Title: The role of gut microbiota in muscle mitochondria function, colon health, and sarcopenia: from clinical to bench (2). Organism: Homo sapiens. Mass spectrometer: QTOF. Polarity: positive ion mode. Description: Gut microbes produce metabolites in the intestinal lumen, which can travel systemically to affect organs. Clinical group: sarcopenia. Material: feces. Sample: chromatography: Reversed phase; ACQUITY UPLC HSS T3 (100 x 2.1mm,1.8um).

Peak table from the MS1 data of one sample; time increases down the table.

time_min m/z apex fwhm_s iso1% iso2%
0.14 694.138 3.3e2 4 - -
0.19 158.964 3.4e2 9 - -
0.26 130.159 2.7e2 4 - -
0.34 925.013 3.1e2 27 - -
0.45 130.159 3.3e2 12 - -
0.52 158.964 3.3e2 13 - -
0.68 104.993 1.5e3 2 - -
0.68 247.004 1.5e3 2 - -
0.68 169.094 6.9e2 2 - -
0.68 189.179 5.4e2 2 - -
0.68 100.076 3.7e2 2 - -
0.69 344.980 1.5e3 3 - -
0.69 264.976 5.7e2 2 - -
0.69 120.966 4.7e2 2 - -
0.69 420.964 4.6e2 2 - -
0.69 369.914 4.5e2 2 - -
0.69 246.180 2.5e2 3 - -
0.69 327.904 1.5e3 2 - -
0.69 442.957 1.3e3 3 - -
0.69 139.915 1.2e3 3 - -
0.69 207.050 1.0e3 3 - -
0.69 285.894 9.2e2 2 - -
0.69 112.896 7.0e2 3 - -
0.69 202.969 5.5e2 2 - -
0.69 365.035 5.0e2 2 - -
0.69 455.997 4.8e2 2 - -
0.69 426.982 4.1e2 2 - -
0.69 114.893 4.0e2 3 - -
0.70 138.939 1.3e3 3 - -
0.70 540.934 1.2e3 2 - -
0.70 284.972 1.2e3 2 - -
0.70 398.922 8.5e2 2 - -
0.70 294.929 7.8e2 3 - -
0.70 447.038 6.5e2 2 - -
0.70 382.948 6.1e2 2 - -
0.70 524.960 5.8e2 2 - -
0.70 616.917 4.4e2 2 - -
0.71 234.917 1.4e3 2 - -
0.71 556.907 1.2e3 2 - -
0.71 474.904 1.0e3 2 - -
0.71 332.892 9.2e2 2 - -
0.71 392.905 8.9e2 2 - -
0.71 460.928 5.8e2 2 - -
0.71 318.918 5.4e2 2 - -
0.71 476.903 3.7e2 2 - -
0.71 545.014 3.5e2 2 - -
0.72 463.012 9.6e2 3 - -
0.72 319.150 4.2e2 3 - -
0.72 212.842 3.6e2 3 - -
0.74 129.139 4.9e2 2 - -
0.77 145.170 1.4e3 3 - -
0.77 226.131 1.3e3 1 - -
0.77 205.086 1.2e3 2 - -
0.78 202.191 1.1e3 2 - -
0.79 221.165 3.5e2 2 - -
0.80 268.231 1.1e3 2 - -
0.80 107.127 4.6e2 2 - -
0.80 203.176 4.0e2 2 - -
0.81 287.244 5.8e2 3 - -
0.81 116.107 2.9e2 2 - -
0.82 152.091 9.0e2 2 - -
0.82 94.065 8.4e2 3 - -
0.82 294.232 7.9e2 3 - -
0.82 123.092 3.0e2 2 - -
0.83 60.056 1.5e3 5 - -
0.83 144.103 1.3e3 2 - -
0.83 246.181 1.3e3 2 - -
0.84 128.107 1.0e3 3 - -
0.85 114.087 7.1e2 5 - -
0.86 322.205 1.4e3 2 - -
0.86 297.184 6.9e2 3 - -
0.87 212.099 6.4e2 2 - -
0.88 122.002 6.4e2 6 - -
0.88 317.039 4.7e2 4 - -
0.89 129.138 1.6e3 4 - -
0.89 240.987 1.5e3 3 - -
0.89 82.997 1.5e3 6 - -
0.89 245.233 1.2e3 4 - -
0.89 401.003 1.1e3 3 - -
0.89 112.112 8.7e2 4 - -
0.89 385.029 8.0e2 3 - -
0.89 117.022 6.0e2 5 - -
0.89 225.010 5.4e2 3 - -
0.89 403.001 3.5e2 2 - -
0.89 90.507 1.6e3 6 - -
0.89 129.514 1.6e3 6 - -
0.89 256.964 1.2e3 3 - -
0.89 333.017 1.2e3 6 - -
0.89 81.991 1.0e3 6 - -
0.89 116.977 9.5e2 5 - -
0.89 69.070 7.4e2 3 - -
0.89 416.979 6.1e2 3 - -
0.89 338.967 5.9e2 3 - -
0.89 259.249 5.5e2 4 - -
0.89 322.990 5.4e2 3 - -
0.89 130.513 4.8e2 4 - -
0.89 274.967 4.4e2 4 - -
0.89 62.991 3.0e2 4 - -
0.90 243.017 1.6e3 5 - -
0.90 200.175 1.3e3 3 - -
0.90 74.479 1.0e3 5 - -
0.90 145.170 7.1e2 2 - -
0.91 185.164 1.6e3 3 - -
0.91 180.981 1.2e3 5 - -
0.91 122.500 9.1e2 6 - -
0.91 83.493 8.5e2 6 - -
0.91 221.164 5.1e2 3 - -
0.91 262.981 3.9e2 2 - -
0.91 91.505 3.2e2 2 - -
0.92 73.975 4.4e2 5 - -
0.92 91.481 3.1e2 3 - -
0.93 74.983 1.2e3 6 - -
0.93 235.180 8.6e2 2 - -
0.93 219.134 4.2e2 3 - -
0.93 214.981 3.5e2 3 - -
0.93 137.504 3.3e2 4 - -
0.94 84.081 1.4e3 8 - -
0.94 61.011 9.0e2 7 - -
0.94 236.177 7.9e2 3 - -
0.94 351.976 7.8e2 5 - -
0.94 94.065 6.7e2 2 - -
0.94 98.497 6.4e2 5 - -
0.94 213.123 6.3e2 2 - -
0.94 138.000 5.6e2 5 - -
0.94 117.102 5.4e2 3 - -
0.94 152.071 5.1e2 2 - -
0.94 189.124 4.2e2 3 - -
0.94 169.097 4.0e2 2 - -
0.94 257.978 1.4e3 4 - -
0.94 242.000 9.8e2 3 - -
0.94 179.964 7.4e2 4 - -
0.94 194.962 6.3e2 5 - -
0.94 289.151 5.1e2 2 - -
0.94 150.951 3.8e2 2 - -
0.94 128.107 2.9e2 2 - -
0.94 292.958 2.7e2 3 - -
0.95 118.086 1.3e3 8 - -
0.95 183.112 1.0e3 2 - -
0.95 98.993 8.7e2 5 - -
0.95 105.982 8.0e2 2 - -
0.95 65.994 7.6e2 5 - -
0.95 144.988 7.0e2 3 - -
0.95 159.150 6.1e2 2 - -
0.95 329.988 5.7e2 3 - -
0.95 124.039 5.7e2 3 - -
0.95 51.477 5.6e2 5 - -
0.95 101.060 5.6e2 2 - -
0.95 209.964 4.9e2 3 - -
0.95 270.976 4.6e2 3 - -
0.95 153.102 4.5e2 2 - -
0.95 367.952 3.1e2 2 - -
0.95 230.959 2.9e2 4 - -
0.97 216.207 1.2e3 2 - -
0.97 289.234 5.0e2 2 - -
0.97 259.211 3.6e2 4 - -
0.99 228.077 1.2e3 6 - -
0.99 306.090 7.8e2 2 - -
0.99 514.302 4.2e2 2 - -
0.99 96.056 5.0e2 6 - -
0.99 56.038 3.6e2 3 - -
1.00 310.126 8.0e2 2 - -
1.00 441.223 4.5e2 2 - -
1.01 123.092 1.1e3 3 - -
1.01 274.152 4.7e2 2 - -
1.03 149.107 1.2e3 3 - -
1.04 167.116 8.8e2 3 - -
1.04 212.099 4.0e2 2 - -
1.07 63.999 1.2e3 5 - -
1.07 90.007 7.8e2 4 - -
1.07 58.988 7.6e2 9 - -
1.07 137.002 7.1e2 3 - -
1.07 129.013 5.4e2 3 - -
1.07 241.022 5.3e2 3 - -
1.08 137.107 9.3e2 8 - -
1.08 258.993 6.8e2 4 - -
1.08 90.483 6.4e2 5 - -
1.08 139.050 5.3e2 5 - -
1.08 178.986 3.6e2 16 - -
1.09 101.004 1.4e3 4 - -
1.09 82.494 5.7e2 2 - -
1.09 61.012 4.8e2 8 - -
1.09 177.993 3.4e2 3 - -
1.12 189.124 9.3e2 5 - -
1.12 133.032 7.9e2 3 - -
1.12 104.053 6.9e2 2 - -
1.12 246.145 4.5e2 3 - -
1.13 136.062 1.3e3 2 - -
1.13 116.070 9.0e2 3 - -
1.13 152.057 8.2e2 2 - -
1.13 212.092 7.4e2 3 - -
1.13 204.134 7.2e2 4 - -
1.13 260.197 6.6e2 8 - -
1.13 194.166 6.5e2 2 - -
1.13 212.140 6.4e2 4 - -
1.13 195.113 5.7e2 3 - -
1.13 436.193 5.1e2 2 - -
1.13 159.029 4.8e2 2 - -
1.13 168.113 4.2e2 4 - -
1.13 389.240 4.2e2 3 - -
1.13 102.055 4.1e2 3 - -
